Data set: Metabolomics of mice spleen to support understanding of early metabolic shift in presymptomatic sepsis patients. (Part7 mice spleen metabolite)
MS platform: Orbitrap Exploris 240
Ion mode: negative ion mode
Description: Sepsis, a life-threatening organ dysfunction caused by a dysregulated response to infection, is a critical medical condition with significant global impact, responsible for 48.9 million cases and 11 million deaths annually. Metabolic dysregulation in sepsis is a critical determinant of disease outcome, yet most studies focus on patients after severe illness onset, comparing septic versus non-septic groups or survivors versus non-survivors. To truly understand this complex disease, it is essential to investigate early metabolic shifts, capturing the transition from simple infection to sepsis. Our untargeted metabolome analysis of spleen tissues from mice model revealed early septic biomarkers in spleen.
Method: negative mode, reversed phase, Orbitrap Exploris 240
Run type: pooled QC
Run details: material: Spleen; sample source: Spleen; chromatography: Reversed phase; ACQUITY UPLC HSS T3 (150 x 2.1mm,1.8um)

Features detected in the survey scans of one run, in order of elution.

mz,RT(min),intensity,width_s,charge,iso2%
281.010,7.27,6.8e4,3,-,-
307.968,7.27,5.5e4,3,-,-
329.927,7.28,4.0e5,3,1,44
241.039,7.28,2.4e5,3,-,-
482.056,7.28,2.4e5,3,-,-
332.020,7.28,1.2e5,3,-,-
224.027,7.28,1.0e5,2,-,-
125.097,7.28,9.6e4,3,-,-
352.933,7.28,9.2e4,3,-,-
299.096,7.28,7.1e4,3,-,-
321.991,7.28,7.1e4,3,-,-
225.025,7.28,7.0e4,3,-,-
337.961,7.28,6.4e4,3,-,-
209.080,7.28,6.3e4,3,-,-
287.107,7.29,1.6e5,3,-,-
241.119,7.29,7.8e4,3,-,-
202.091,7.31,5.7e4,3,-,-
101.981,7.31,5.5e4,36,-,-
348.051,7.32,1.9e5,3,-,-
338.023,7.32,1.4e5,3,-,-
362.031,7.32,7.3e4,3,-,-
356.255,7.33,2.0e5,3,-,-
470.249,7.33,1.7e5,3,1,-
402.261,7.34,2.2e5,3,-,-
392.232,7.34,1.9e5,3,-,-
214.145,7.36,1.7e5,3,-,-
400.170,7.36,8.3e4,3,-,-
125.873,7.37,3.3e5,5,-,-
334.190,7.38,4.5e5,3,1,29
298.214,7.38,4.4e5,3,1,-
253.192,7.38,3.0e5,3,-,-
357.196,7.38,1.3e5,3,-,-
255.062,7.38,9.4e4,3,-,-
236.096,7.39,2.5e5,3,-,-
375.932,7.39,1.9e5,2,-,-
357.966,7.39,6.3e4,3,-,-
684.413,7.40,3.0e5,3,1,-
241.039,7.40,2.2e5,3,-,-
224.027,7.40,1.1e5,3,-,-
225.025,7.40,8.9e4,3,-,-
518.320,7.42,3.9e5,3,1,-
287.198,7.42,1.9e5,3,-,-
514.307,7.42,1.3e5,3,1,-
185.082,7.42,1.2e5,3,-,-
455.324,7.43,3.9e5,3,1,-
554.393,7.43,3.5e5,3,1,-
309.101,7.44,3.8e5,3,-,-
210.077,7.44,7.2e4,3,-,-
299.026,7.46,1.6e5,4,1,14
165.979,7.49,1.8e5,3,-,-
201.113,7.50,3.7e5,3,-,-
168.103,7.51,6.8e4,3,-,-
231.103,7.53,8.5e4,3,-,-
185.118,7.54,8.5e4,3,-,-
269.085,7.54,5.6e4,3,-,-
188.951,7.55,1.1e5,4,-,-
228.160,7.56,2.4e5,3,-,-
294.065,7.56,6.7e4,3,-,-
417.213,7.57,7.2e4,3,-,-
250.976,7.59,2.5e5,3,-,-
134.987,7.59,1.3e5,3,-,-
345.155,7.59,9.9e4,3,-,-
152.035,7.59,8.0e4,3,-,-
133.906,7.62,6.2e4,4,-,-
309.102,7.64,2.9e5,3,-,-
399.977,7.64,7.5e4,11,-,-
221.082,7.64,6.6e4,3,-,-
682.402,7.65,2.4e5,3,1,-
631.404,7.65,1.4e5,3,-,-
614.414,7.65,1.2e5,3,-,-
604.385,7.65,1.1e5,3,-,-
568.408,7.65,9.9e4,3,-,-
627.391,7.65,8.0e4,3,-,-
384.861,7.65,7.4e4,61,-,-
403.953,7.66,6.5e4,9,-,-
413.191,7.67,7.4e4,3,-,-
215.129,7.68,3.3e5,3,-,-
299.198,7.68,2.6e5,3,1,-
431.229,7.68,1.4e5,3,-,-
462.878,7.68,1.1e5,88,-,-
329.086,7.69,9.9e4,3,-,-
173.118,7.71,7.5e4,4,-,-
283.101,7.71,6.3e4,3,-,-
387.099,7.72,2.0e5,3,-,-
199.134,7.72,1.3e5,3,-,-
433.104,7.72,9.7e4,3,-,-
377.070,7.72,8.0e4,3,-,-
342.101,7.72,6.9e4,2,-,-
403.946,7.73,3.2e5,3,-,-
405.943,7.73,1.7e5,3,-,-
281.027,7.73,1.7e5,3,-,-
298.047,7.73,1.2e5,5,-,-
411.980,7.73,1.0e5,3,-,-
429.051,7.73,9.5e4,3,-,-
426.953,7.73,9.2e4,3,-,-
315.058,7.73,7.6e4,2,-,-
299.044,7.73,7.3e4,3,-,-
416.207,7.76,9.6e4,3,-,-
219.951,7.76,8.4e4,20,-,-
348.220,7.76,6.7e4,3,-,-
